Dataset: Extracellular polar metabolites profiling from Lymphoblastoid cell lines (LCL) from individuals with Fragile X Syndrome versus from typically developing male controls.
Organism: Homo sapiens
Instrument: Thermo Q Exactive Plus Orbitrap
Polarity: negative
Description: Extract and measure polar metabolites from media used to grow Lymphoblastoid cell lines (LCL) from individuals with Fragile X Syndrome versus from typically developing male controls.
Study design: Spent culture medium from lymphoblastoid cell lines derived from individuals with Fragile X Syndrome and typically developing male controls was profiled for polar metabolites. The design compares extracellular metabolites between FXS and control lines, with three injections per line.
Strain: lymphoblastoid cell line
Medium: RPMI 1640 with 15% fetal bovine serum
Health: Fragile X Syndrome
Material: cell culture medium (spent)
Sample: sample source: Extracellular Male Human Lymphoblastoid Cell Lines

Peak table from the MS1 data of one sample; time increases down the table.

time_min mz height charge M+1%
8.46 125.928 4.3e4 - -
8.46 243.062 5.4e4 - -
8.48 168.970 3.9e5 - -
8.48 204.976 2.0e5 - -
8.48 186.981 1.7e5 - -
8.48 206.971 9.6e4 - -
8.48 135.044 8.4e4 - -
8.48 265.083 8.1e4 - -
8.48 110.999 7.3e4 - -
8.48 305.012 5.8e4 - -
8.48 341.109 5.5e4 - -
8.48 169.970 4.4e4 - -
8.48 123.044 4.4e4 - -
8.48 115.022 4.4e4 - -
8.48 284.980 4.3e4 - -
8.48 207.036 4.3e4 - -
8.50 85.998 1.4e5 - -
8.50 184.960 6.7e4 - -
8.50 453.133 6.3e4 1 13
8.50 465.089 4.6e4 1 49
8.53 146.965 2.8e5 - -
8.53 153.027 1.6e5 - -
8.53 105.988 1.5e5 - -
8.53 321.079 7.1e4 - -
8.53 473.163 6.8e4 - -
8.53 91.930 5.9e4 - -
8.55 139.050 9.7e4 - -
8.55 182.046 7.3e4 - -
8.55 164.082 6.6e4 - -
8.55 193.020 5.5e4 - -
8.55 90.922 5.2e4 - -
8.55 141.066 4.9e4 - -
8.56 336.079 4.2e4 - -
8.58 147.067 3.6e5 - -
8.58 149.046 2.8e5 - -
8.58 324.094 1.8e5 1 12
8.58 147.029 1.1e5 - -
8.58 300.081 1.0e5 1 9
8.58 205.072 1.0e5 - -
8.58 404.105 9.8e4 1 11
8.58 204.088 9.1e4 - -
8.58 135.019 7.7e4 - -
8.58 172.957 7.3e4 - -
8.58 322.063 6.2e4 - -
8.58 222.078 5.1e4 - -
8.58 226.109 4.6e4 - -
8.58 259.095 4.4e4 - -
8.58 314.097 7.6e4 1 15
8.58 316.890 5.3e4 1 21
8.60 74.992 1.2e5 - -
8.60 161.913 9.0e4 - -
8.60 239.871 6.3e4 - -
8.60 310.077 5.0e4 - -
8.60 109.076 4.7e4 - -
8.62 104.034 3.7e5 - -
8.62 231.023 2.2e5 - -
8.62 208.020 8.6e4 - -
8.62 158.126 5.3e4 - -
8.65 118.003 5.7e4 - -
8.65 285.964 4.4e4 - -
8.65 257.034 9.4e4 - -
8.65 528.083 5.5e4 1 13
8.65 441.035 4.1e4 1 46
8.67 359.045 1.7e5 1 11
8.67 173.056 1.2e5 - -
8.67 394.134 9.9e4 - -
8.67 103.998 7.6e4 - -
8.70 132.029 3.5e5 - -
8.70 337.051 1.8e5 - -
8.70 135.970 8.2e4 - -
8.70 357.035 6.2e4 - -
8.70 185.118 4.8e4 - -
8.70 140.071 4.5e4 - -
8.70 416.117 4.2e4 - -
8.72 243.977 3.2e5 1 6
8.72 184.973 2.0e5 - -
8.72 247.969 1.6e5 - -
8.72 488.163 1.6e5 1 20
8.72 382.101 1.1e5 1 16
8.72 146.024 9.0e4 - -
8.72 98.938 7.3e4 - -
8.72 125.023 6.0e4 - -
8.72 293.099 6.0e4 - -
8.72 295.998 5.9e4 - -
8.72 254.067 5.0e4 - -
8.72 253.217 4.5e4 - -
8.72 225.966 4.4e4 - -
8.72 240.062 4.4e4 - -
8.74 99.924 4.2e5 - -
8.74 93.008 2.8e5 - -
8.74 185.968 1.8e5 - -
8.74 202.980 1.6e5 - -
8.74 216.089 1.4e5 - -
8.74 351.014 1.4e5 - -
8.74 339.988 9.9e4 1 13
8.74 170.996 9.9e4 - -
8.74 372.996 9.2e4 - -
8.74 540.038 8.6e4 1 44
8.74 228.960 7.3e4 - -
8.74 506.085 6.3e4 - -
